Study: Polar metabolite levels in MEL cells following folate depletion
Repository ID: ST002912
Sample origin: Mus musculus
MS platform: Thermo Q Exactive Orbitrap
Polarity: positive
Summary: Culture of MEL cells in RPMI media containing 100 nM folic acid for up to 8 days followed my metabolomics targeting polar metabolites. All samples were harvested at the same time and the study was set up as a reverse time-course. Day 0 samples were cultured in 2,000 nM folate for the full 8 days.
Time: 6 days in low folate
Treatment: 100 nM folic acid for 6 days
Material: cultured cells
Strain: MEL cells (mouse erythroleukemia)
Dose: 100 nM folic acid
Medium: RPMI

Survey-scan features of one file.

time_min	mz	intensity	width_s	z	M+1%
10.83	253.103	1.9e5	20	-	-
10.83	706.225	1.7e5	32	-	-
10.83	306.095	1.7e5	17	1	5
10.83	482.996	1.1e5	12	1	7
10.83	406.103	7.6e4	9	-	-
10.83	263.052	7.6e4	13	-	-
10.83	380.858	7.5e4	14	-	-
10.83	240.925	7.5e4	14	-	-
10.83	225.071	7.4e4	21	-	-
10.84	380.131	8.2e4	12	-	-
10.86	176.961	2.7e5	16	-	-
10.86	631.149	7.0e4	12	-	-
10.86	402.977	5.6e4	16	-	-
10.86	200.128	5.6e4	32	-	-
10.88	388.030	1.2e5	15	-	-
10.90	255.118	5.9e4	21	-	-
10.90	854.121	5.5e4	14	-	-
10.94	225.016	1.3e5	18	-	-
10.94	203.053	1.3e5	12	-	-
10.94	152.071	9.5e4	14	-	-
10.94	210.076	9.2e4	28	-	-
10.94	746.098	8.6e4	14	2	49
10.94	226.128	8.2e4	9	-	-
10.94	198.076	6.2e4	9	-	-
10.94	128.071	5.3e4	41	-	-
10.96	313.029	1.2e5	13	-	-
10.96	342.103	6.2e4	16	-	-
10.96	290.063	5.7e4	9	-	-
10.98	260.197	7.1e5	16	1	10
10.98	219.005	3.3e5	14	-	-
10.98	447.067	1.8e5	10	1	8
10.98	198.097	1.7e5	16	-	-
10.98	432.129	1.5e5	14	-	-
10.98	262.139	1.2e5	11	-	-
10.98	98.984	9.1e4	25	-	-
10.98	184.067	5.5e4	14	-	-
10.98	318.081	5.4e4	11	-	-
11.02	230.042	4.3e5	14	-	-
11.02	237.016	3.0e5	14	-	-
11.02	725.925	1.5e5	14	-	-
11.02	260.044	1.3e5	11	-	-
11.02	329.005	1.0e5	234	-	-
11.02	291.047	1.0e5	14	-	-
11.02	244.066	9.9e4	9	-	-
11.02	214.099	9.2e4	37	-	-
11.02	706.511	8.7e4	9	-	-
11.02	313.175	8.3e4	58	-	-
11.02	649.928	8.0e4	14	-	-
11.02	227.115	7.6e4	16	-	-
11.02	245.077	7.1e4	9	-	-
11.04	313.143	8.6e4	194	-	-
11.04	371.326	5.3e4	146	-	-
11.06	262.050	5.8e5	23	-	-
11.06	710.035	4.0e5	11	1	26
11.06	194.085	3.4e5	119	-	-
11.06	276.155	2.0e5	14	-	-
11.06	706.082	1.9e5	37	-	-
11.06	177.958	1.8e5	32	-	-
11.06	567.969	1.6e5	23	-	-
11.06	344.206	7.8e4	154	-	-
11.06	124.041	7.2e4	11	-	-
11.06	419.106	6.6e4	32	-	-
11.06	508.075	6.4e4	14	-	-
11.06	332.074	6.1e4	9	-	-
11.07	380.111	5.7e4	14	-	-
11.07	450.004	5.2e4	11	-	-
11.09	551.954	6.5e5	16	1	31
11.09	205.082	4.3e5	14	-	-
11.09	794.058	3.0e5	14	-	-
11.09	309.045	2.5e5	18	-	-
11.09	553.060	2.1e5	16	-	-
11.09	643.926	2.1e5	14	-	-
11.09	816.027	2.0e5	11	-	-
11.09	82.014	1.7e5	18	-	-
11.09	567.931	1.6e5	16	-	-
11.09	601.952	1.4e5	16	-	-
11.09	649.972	1.3e5	11	-	-
11.09	575.030	9.5e4	11	-	-
11.09	136.931	8.8e4	32	-	-
11.09	126.999	8.8e4	14	-	-
11.09	366.037	6.8e4	9	-	-
11.09	508.311	6.3e4	14	-	-
11.09	164.067	6.3e4	18	-	-
11.09	935.029	6.2e4	11	-	-
11.09	507.702	6.1e4	16	-	-
11.09	255.026	6.1e4	16	-	-
11.09	213.094	5.5e4	23	-	-
11.09	269.053	5.4e4	16	-	-
11.09	432.280	5.2e4	9	-	-
11.11	525.030	2.7e5	11	1	13
11.11	304.161	1.4e5	13	-	-
11.11	349.197	5.9e4	14	-	-
11.11	370.098	5.4e4	15	-	-
11.13	97.991	7.1e5	23	-	-
11.13	423.118	4.8e5	10	1	16
11.13	123.040	4.5e5	23	-	-
11.13	560.925	3.1e5	11	-	-
11.13	139.018	3.0e5	23	-	-
11.13	359.084	2.3e5	8	-	-
11.13	760.583	1.7e5	25	1	43
